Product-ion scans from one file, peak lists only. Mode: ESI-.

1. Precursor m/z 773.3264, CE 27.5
<pre>
#1 61.9883=4
#2 78.9590=5
#3 79.9573=4
#4 96.9601=100
#5 435.0845=1
#6 453.0908=2
#7 713.3043=2
</pre>

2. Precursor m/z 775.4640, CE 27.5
<pre>
#1 78.9590=5
#2 79.9573=3
#3 96.9601=100
</pre>

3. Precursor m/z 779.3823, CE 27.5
<pre>
#1 59.0138=100
#2 61.9884=9
#3 92.9280=5
#4 103.0149=73
#5 140.8162=5
#6 147.1747=4
#7 213.2327=5
#8 230.9118=5
#9 308.2388=6
#10 394.8007=5
#11 401.3726=5
#12 457.8651=5
#13 523.2421=6
#14 664.4926=5
</pre>

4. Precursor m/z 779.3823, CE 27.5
<pre>
#1 59.0138=100
#2 78.0910=2
#3 102.9567=7
#4 103.0149=89
#5 152.9646=3
#6 231.2045=3
#7 232.0899=3
#8 273.8205=3
#9 310.2038=3
#10 516.9396=3
#11 586.8726=3
</pre>

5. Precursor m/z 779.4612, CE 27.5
<pre>
#1 79.9575=2
#2 85.0043=3
#3 96.9601=62
#4 265.1478=100
#5 266.1508=4
</pre>

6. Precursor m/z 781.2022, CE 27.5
<pre>
#1 59.0138=4
#2 71.0136=2
#3 78.9591=44
#4 87.0087=1
#5 89.0244=4
#6 96.9696=100
#7 101.0246=1
#8 119.0348=1
#9 179.0568=1
#10 341.1091=12
#11 438.9083=1
#12 439.0856=27
</pre>

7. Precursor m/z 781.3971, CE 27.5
<pre>
#1 59.0138=100
#2 102.9568=1
#3 103.0149=73
</pre>

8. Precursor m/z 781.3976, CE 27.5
<pre>
#1 59.0138=100
#2 75.0088=1
#3 96.9600=7
#4 102.9565=3
#5 103.0150=75
#6 116.8903=1
#7 253.8111=1
#8 654.9982=1
#9 727.9412=1
</pre>

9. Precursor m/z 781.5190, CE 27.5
<pre>
#1 59.0138=100
#2 75.0088=2
#3 103.0150=83
#4 575.1371=1
#5 677.4968=2
</pre>

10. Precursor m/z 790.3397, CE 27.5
<pre>
#1 71.0137=2
#2 133.0294=8
#3 163.0397=2
#4 191.0354=2
#5 201.0187=2
#6 284.0327=8
#7 285.0405=7
#8 297.0405=16
#9 298.0477=11
#10 299.0558=17
#11 311.0566=3
#12 327.0508=100
#13 328.0543=8
#14 339.0507=3
#15 357.0609=29
#16 369.0607=4
#17 447.0931=94
#18 448.0968=9
</pre>

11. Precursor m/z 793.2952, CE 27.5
<pre>
#1 59.0138=1
#2 73.0295=4
#3 75.0087=4
#4 99.0088=3
#5 99.9258=9
#6 116.9286=100
#7 116.9725=8
#8 117.0194=9
#9 117.9287=4
#10 335.1768=1
</pre>

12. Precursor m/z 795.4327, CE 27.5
<pre>
#1 75.0087=1
#2 99.9258=9
#3 116.9286=100
#4 117.0194=2
#5 117.9287=4
</pre>

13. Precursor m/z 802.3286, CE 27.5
<pre>
#1 117.0347=15
#2 173.0244=4
#3 185.0242=4
#4 187.0406=2
#5 189.0191=3
#6 215.0350=3
#7 217.0147=3
#8 305.0450=7
#9 306.0526=5
#10 307.0612=10
#11 335.0561=22
#12 365.0661=10
#13 425.0878=95
#14 426.0917=7
#15 455.0999=3
#16 545.1299=100
#17 546.1335=10
#18 802.3303=6
</pre>

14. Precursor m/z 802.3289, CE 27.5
<pre>
#1 117.0347=15
#2 173.0242=4
#3 185.0239=3
#4 187.0400=2
#5 189.0191=3
#6 215.0348=3
#7 217.0140=3
#8 305.0453=6
#9 306.0523=5
#10 307.0612=9
#11 335.0559=21
#12 365.0664=9
#13 425.0876=89
#14 426.0909=6
#15 455.0988=3
#16 545.1298=100
#17 546.1337=11
#18 802.3289=7
</pre>

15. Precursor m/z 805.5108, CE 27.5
<pre>
#1 59.0138=2
#2 71.0138=2
#3 89.0244=2
#4 101.0242=2
#5 161.0453=1
#6 195.1392=6
#7 196.1457=1
#8 223.1332=5
#9 235.0828=1
#10 249.1104=3
#11 253.0927=17
#12 275.2013=5
#13 293.2122=100
#14 294.2154=6
#15 529.3040=2
#16 569.4189=2
</pre>

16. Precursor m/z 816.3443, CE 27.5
<pre>
#1 117.0347=13
#2 173.0245=4
#3 185.0245=2
#4 187.0397=3
#5 189.0193=2
#6 215.0351=2
#7 217.0136=3
#8 305.0445=5
#9 306.0526=5
#10 307.0612=9
#11 335.0557=19
#12 365.0664=7
#13 425.0876=91
#14 426.0918=6
#15 455.0964=2
#16 545.1299=100
#17 546.1340=6
#18 816.3439=6
</pre>

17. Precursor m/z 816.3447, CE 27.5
<pre>
#1 117.0345=12
#2 173.0243=4
#3 185.0251=3
#4 187.0407=2
#5 189.0193=2
#6 203.0350=2
#7 215.0353=2
#8 305.0450=6
#9 306.0535=5
#10 307.0611=8
#11 335.0560=20
#12 365.0663=9
#13 425.0875=87
#14 426.0898=6
#15 455.0984=3
#16 545.1298=100
#17 546.1343=9
#18 816.3434=6
</pre>

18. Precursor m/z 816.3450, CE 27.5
<pre>
#1 69.0865=3
#2 117.0346=12
#3 173.0242=5
#4 187.0403=2
#5 189.0191=3
#6 215.0346=3
#7 217.0136=2
#8 305.0452=6
#9 306.0527=5
#10 307.0613=9
#11 335.0559=21
#12 365.0663=9
#13 425.0877=84
#14 426.0916=4
#15 455.0947=2
#16 545.1299=100
#17 546.1331=8
#18 816.3444=7
</pre>

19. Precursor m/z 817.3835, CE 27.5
<pre>
#1 56.9745=3
#2 59.0138=100
#3 61.9883=21
#4 83.9951=3
#5 141.0170=53
#6 277.2175=4
#7 289.3482=4
#8 359.2213=6
#9 397.1349=13
#10 437.1300=7
#11 697.3333=6
#12 767.6442=4
</pre>

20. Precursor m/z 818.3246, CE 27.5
<pre>
#1 81.9078=2
#2 117.0346=14
#3 173.0243=4
#4 187.0397=3
#5 217.0137=5
#6 305.0462=4
#7 306.0526=4
#8 307.0604=7
#9 335.0552=21
#10 365.0678=9
#11 400.7403=2
#12 425.0875=74
#13 426.0902=3
#14 457.9055=2
#15 482.1394=2
#16 545.1300=100
#17 546.1316=4
#18 818.3213=7
</pre>

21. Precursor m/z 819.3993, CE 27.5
<pre>
#1 59.0138=100
#2 61.9883=4
#3 71.0138=3
#4 89.0246=2
#5 96.9933=2
#6 101.0244=2
#7 125.0240=1
#8 141.0170=58
#9 279.2328=7
#10 361.2354=5
#11 397.1349=10
#12 415.1461=2
#13 419.1167=3
#14 437.1257=4
#15 677.3734=1
#16 699.3561=4
</pre>

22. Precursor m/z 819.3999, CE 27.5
<pre>
#1 59.0138=100
#2 61.9883=3
#3 71.0138=2
#4 89.0241=2
#5 101.0247=2
#6 108.9161=1
#7 113.0251=2
#8 141.0170=56
#9 279.2322=6
#10 361.2343=6
#11 375.6626=1
#12 397.1349=11
#13 415.1461=2
#14 419.1160=3
#15 437.1251=2
#16 699.3546=3
</pre>

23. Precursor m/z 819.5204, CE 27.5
<pre>
#1 59.0138=100
#2 96.9931=2
#3 141.0169=67
#4 677.4965=17
#5 678.4956=1
#6 699.4685=1
</pre>

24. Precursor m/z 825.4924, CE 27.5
<pre>
#1 140.1072=69
#2 235.1725=96
#3 257.0769=100
#4 436.6525=81
#5 498.8879=81
#6 576.0203=87
#7 603.9631=97
#8 707.7789=90
#9 797.8741=85
</pre>

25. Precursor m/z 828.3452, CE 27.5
<pre>
#1 117.0347=13
#2 161.0248=2
#3 173.0238=5
#4 187.0400=2
#5 189.0195=2
#6 215.0360=2
#7 217.0148=2
#8 305.0457=6
#9 306.0524=5
#10 307.0613=7
#11 335.0560=17
#12 365.0669=8
#13 425.0879=68
#14 426.0908=5
#15 455.0945=3
#16 545.1302=100
#17 546.1326=5
#18 828.3475=4
</pre>

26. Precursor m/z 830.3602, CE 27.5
<pre>
#1 61.9882=3
#2 117.0346=12
#3 173.0240=3
#4 185.0239=3
#5 187.0403=2
#6 215.0347=4
#7 305.0472=5
#8 306.0522=4
#9 307.0608=9
#10 335.0561=20
#11 365.0670=10
#12 425.0873=84
#13 426.0910=4
#14 439.1038=2
#15 545.1294=100
#16 546.1317=6
#17 559.1441=4
#18 830.3629=7
</pre>

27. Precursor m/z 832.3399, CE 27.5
<pre>
#1 117.0345=12
#2 125.1417=2
#3 173.0243=4
#4 185.0238=4
#5 187.0406=2
#6 189.0191=2
#7 217.0139=4
#8 305.0456=6
#9 306.0532=5
#10 307.0605=8
#11 335.0562=19
#12 365.0689=8
#13 425.0877=88
#14 426.0915=4
#15 455.0952=4
#16 545.1301=100
#17 546.1364=4
#18 832.3365=9
</pre>

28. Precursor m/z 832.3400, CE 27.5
<pre>
#1 93.0343=1
#2 117.0345=11
#3 173.0244=3
#4 185.0250=2
#5 189.0201=2
#6 215.0352=3
#7 217.0146=3
#8 305.0467=4
#9 306.0530=4
#10 307.0614=8
#11 335.0560=17
#12 365.0661=7
#13 425.0876=74
#14 426.0916=6
#15 455.1013=3
#16 545.1299=100
#17 546.1335=7
#18 832.3445=6
</pre>

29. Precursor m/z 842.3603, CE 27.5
<pre>
#1 117.0347=12
#2 173.0240=3
#3 185.0244=2
#4 187.0405=2
#5 189.0190=2
#6 215.0352=3
#7 217.0148=2
#8 305.0452=5
#9 306.0522=5
#10 307.0612=8
#11 335.0560=16
#12 365.0664=9
#13 425.0877=79
#14 426.0916=3
#15 455.0992=2
#16 545.1299=100
#17 546.1326=5
#18 842.3627=3
</pre>

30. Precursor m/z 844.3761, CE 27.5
<pre>
#1 61.9880=2
#2 117.0346=11
#3 173.0239=3
#4 185.0245=2
#5 189.0192=2
#6 215.0352=2
#7 305.0457=5
#8 306.0538=4
#9 307.0613=9
#10 317.0446=2
#11 335.0554=20
#12 365.0670=7
#13 425.0877=82
#14 426.0917=9
#15 455.0991=3
#16 545.1301=100
#17 546.1332=7
#18 844.3753=6
</pre>

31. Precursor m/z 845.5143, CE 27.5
<pre>
#1 61.9883=100
#2 782.5195=5
</pre>

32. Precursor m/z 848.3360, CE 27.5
<pre>
#1 117.0347=13
#2 173.0233=4
#3 187.0400=4
#4 212.9611=3
#5 215.0354=4
#6 217.0141=4
#7 305.0455=6
#8 306.0541=5
#9 307.0605=10
#10 335.0572=20
#11 365.0667=7
#12 425.0878=74
#13 426.0939=8
#14 545.1306=100
#15 546.1312=8
#16 733.1558=4
#17 848.3322=8
</pre>

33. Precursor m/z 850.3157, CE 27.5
<pre>
#1 59.0137=1
#2 61.9883=100
#3 71.0137=1
#4 787.3213=5
</pre>

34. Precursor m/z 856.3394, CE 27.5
<pre>
#1 117.0346=11
#2 173.0241=3
#3 185.0243=3
#4 189.0192=2
#5 197.0243=2
#6 215.0349=3
#7 217.0134=2
#8 305.0453=6
#9 306.0529=5
#10 307.0609=9
#11 335.0558=19
#12 365.0663=9
#13 425.0876=76
#14 426.0899=4
#15 455.0967=2
#16 545.1296=100
#17 546.1331=7
#18 856.3394=8
</pre>

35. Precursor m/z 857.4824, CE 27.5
<pre>
#1 64.9872=11
#2 107.8466=12
#3 116.9285=22
#4 192.1407=14
#5 201.8936=14
#6 209.9081=12
#7 237.0984=13
#8 253.0932=23
#9 291.1954=27
#10 293.2121=100
#11 309.2072=96
#12 545.2968=36
#13 821.5042=85
#14 857.4827=40
</pre>

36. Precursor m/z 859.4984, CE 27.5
<pre>
#1 103.0148=7
#2 106.0288=6
#3 155.0911=6
#4 166.0527=5
#5 171.1026=10
#6 235.0831=15
#7 239.1331=7
#8 253.0921=29
#9 277.2177=61
#10 309.2072=20
#11 327.2180=100
#12 460.7428=6
#13 534.0835=7
#14 545.2988=15
#15 563.3055=17
#16 680.6832=7
#17 859.5037=30
</pre>

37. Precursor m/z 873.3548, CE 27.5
<pre>
#1 137.0243=22
#2 151.0400=4
#3 164.0484=5
#4 165.0193=100
#5 166.0272=10
#6 179.0349=19
#7 180.0428=58
#8 181.0505=32
#9 194.0584=6
#10 195.0662=72
#11 209.0819=8
#12 210.0532=11
#13 225.0767=42
#14 421.1869=19
#15 599.2495=19
#16 647.2708=10
#17 777.3103=5
#18 825.3287=5
</pre>

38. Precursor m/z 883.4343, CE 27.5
<pre>
#1 69.0989=2
#2 117.0347=4
#3 161.0242=2
#4 239.0715=1
#5 269.0444=3
#6 281.0461=4
#7 282.0535=3
#8 283.0611=31
#9 284.0645=1
#10 293.0455=1
#11 295.0610=4
#12 311.0561=52
#13 312.0605=2
#14 323.0564=7
#15 341.0664=20
#16 353.0654=2
#17 431.0981=100
#18 432.1009=4
</pre>

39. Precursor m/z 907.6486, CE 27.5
<pre>
#1 83.0502=2
#2 125.0970=1
#3 127.1128=2
#4 167.1440=1
#5 171.1026=2
#6 183.1381=1
#7 209.1179=2
#8 211.1340=7
#9 225.1612=3
#10 229.1443=100
#11 230.1488=1
#12 451.3278=2
#13 677.4966=37
#14 678.5054=1
</pre>

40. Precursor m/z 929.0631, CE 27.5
<pre>
#1 115.0251=6
#2 117.0045=6
#3 157.0360=2
#4 159.0149=87
#5 160.0161=10
#6 161.0117=9
#7 201.0255=35
#8 202.0271=7
#9 203.0219=5
#10 259.0155=4
#11 301.0265=100
#12 302.0280=29
#13 303.0247=33
#14 343.0376=6
#15 401.0277=3
#16 443.0378=19
#17 444.0392=8
#18 445.0376=14
</pre>

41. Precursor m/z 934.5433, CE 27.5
<pre>
#1 78.9590=29
#2 81.8693=1
#3 96.9603=1
#4 96.9695=2
#5 152.9958=41
#6 171.0065=10
#7 208.1135=1
#8 227.0329=2
#9 245.0432=52
#10 253.2174=23
#11 255.2331=1
#12 469.3814=1
#13 481.2574=100
#14 545.7885=1
#15 911.7192=1
</pre>

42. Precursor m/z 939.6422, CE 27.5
<pre>
#1 83.0502=1
#2 99.0199=1
#3 124.9169=1
#4 207.1492=1
#5 225.1620=1
#6 231.1375=1
#7 300.0749=1
#8 520.5352=1
#9 572.3847=1
#10 903.6636=2
#11 939.6417=100
</pre>

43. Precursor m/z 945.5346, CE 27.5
<pre>
#1 78.9591=57
#2 96.9697=7
#3 150.9802=2
#4 152.9959=100
#5 171.0066=4
#6 431.2203=35
#7 432.2247=1
</pre>

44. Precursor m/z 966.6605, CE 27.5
<pre>
#1 81.0346=1
#2 83.0498=2
#3 84.0537=1
#4 180.1057=1
#5 360.8222=1
#6 805.3411=2
#7 905.6688=9
#8 906.6755=17
#9 966.6613=100
</pre>

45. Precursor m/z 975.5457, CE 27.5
<pre>
#1 78.9590=30
#2 103.9712=1
#3 140.0118=6
#4 152.9957=4
#5 196.0381=9
#6 214.0479=2
#7 279.2329=100
#8 280.2350=2
#9 441.0020=1
#10 476.2782=94
#11 477.2815=2
#12 767.8672=1
#13 975.5471=7
</pre>

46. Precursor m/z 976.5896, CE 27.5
<pre>
#1 78.9590=28
#2 96.9697=2
#3 152.9959=39
#4 171.0065=11
#5 227.0326=2
#6 245.0430=50
#7 253.2173=21
#8 481.2572=100
#9 482.2608=1
</pre>

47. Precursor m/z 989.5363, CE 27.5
<pre>
#1 78.9590=29
#2 96.9699=2
#3 152.9958=42
#4 171.0062=9
#5 227.0330=4
#6 245.0430=37
#7 253.2173=14
#8 279.2329=100
#9 280.2361=2
#10 481.2571=64
#11 482.2596=1
#12 507.2726=87
</pre>

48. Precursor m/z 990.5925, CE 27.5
<pre>
#1 78.9590=42
#2 96.9696=1
#3 122.0015=1
#4 140.0119=7
#5 152.9961=7
#6 171.0067=5
#7 196.0379=9
#8 214.0484=2
#9 279.2328=100
#10 476.2781=85
#11 477.2795=1
#12 926.4550=1
</pre>

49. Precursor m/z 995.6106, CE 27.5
<pre>
#1 78.9591=6
#2 140.0119=2
#3 196.0380=1
#4 214.0487=3
#5 279.2329=100
#6 280.2368=1
#7 476.2782=58
#8 477.2807=1
</pre>

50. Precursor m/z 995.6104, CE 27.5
<pre>
#1 78.9590=25
#2 140.0119=5
#3 152.9957=2
#4 196.0377=8
#5 214.0487=2
#6 279.2328=86
#7 280.2350=1
#8 476.2779=100
#9 477.2831=1
</pre>

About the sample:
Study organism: Pinellia ternata
Acquired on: Q Exactive
Project: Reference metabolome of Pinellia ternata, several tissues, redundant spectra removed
